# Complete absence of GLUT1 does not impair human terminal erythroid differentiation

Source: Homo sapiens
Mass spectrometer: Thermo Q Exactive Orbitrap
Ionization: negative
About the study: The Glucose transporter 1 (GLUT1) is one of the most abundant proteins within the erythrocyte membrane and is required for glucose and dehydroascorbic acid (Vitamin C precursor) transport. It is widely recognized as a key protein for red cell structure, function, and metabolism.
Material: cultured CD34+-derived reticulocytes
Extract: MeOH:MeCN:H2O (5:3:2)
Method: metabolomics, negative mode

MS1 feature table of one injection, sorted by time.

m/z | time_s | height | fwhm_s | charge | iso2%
184.048 | 104 | 3.3e3 | 7 | - | -
225.149 | 105 | 5.6e4 | 2 | - | -
227.989 | 105 | 2.9e4 | 2 | - | -
226.994 | 105 | 2.5e4 | 2 | - | -
205.159 | 105 | 2.4e4 | 2 | - | -
323.150 | 105 | 1.5e4 | 3 | - | -
197.154 | 105 | 1.2e4 | 5 | - | -
157.068 | 105 | 1.1e4 | 5 | - | -
265.143 | 105 | 1.0e4 | 4 | - | -
164.926 | 105 | 9.4e3 | 8 | - | -
235.097 | 105 | 7.8e3 | 4 | - | -
283.118 | 105 | 7.3e3 | 5 | - | -
256.959 | 105 | 7.3e3 | 12 | - | -
209.081 | 105 | 6.6e3 | 5 | - | -
206.897 | 105 | 6.0e3 | 9 | - | -
161.063 | 105 | 5.2e3 | 3 | - | -
242.943 | 105 | 5.0e3 | 11 | - | -
361.133 | 105 | 4.9e3 | 3 | - | -
293.139 | 105 | 3.7e3 | 3 | - | -
248.080 | 105 | 4.9e4 | 2 | - | -
394.223 | 105 | 2.6e4 | 2 | - | -
274.112 | 105 | 1.9e4 | 2 | - | -
257.139 | 105 | 1.6e4 | 6 | - | -
251.165 | 105 | 1.0e4 | 3 | - | -
188.136 | 105 | 6.2e3 | 4 | - | -
191.946 | 105 | 4.8e3 | 7 | - | -
201.112 | 106 | 4.9e4 | 3 | - | -
267.124 | 106 | 4.8e4 | 3 | - | -
295.155 | 106 | 3.7e4 | 2 | - | -
265.181 | 106 | 3.4e4 | 2 | - | -
237.149 | 106 | 3.4e4 | 3 | - | -
211.133 | 106 | 3.0e4 | 6 | - | -
279.160 | 106 | 2.6e4 | 7 | 1 | -
193.086 | 106 | 1.8e4 | 5 | - | -
263.165 | 106 | 1.2e4 | 3 | - | -
246.981 | 106 | 5.6e3 | 5 | - | -
269.101 | 106 | 4.9e3 | 2 | - | -
97.064 | 106 | 4.6e3 | 5 | - | -
164.962 | 106 | 3.6e3 | 6 | - | -
201.149 | 106 | 4.7e4 | 3 | - | -
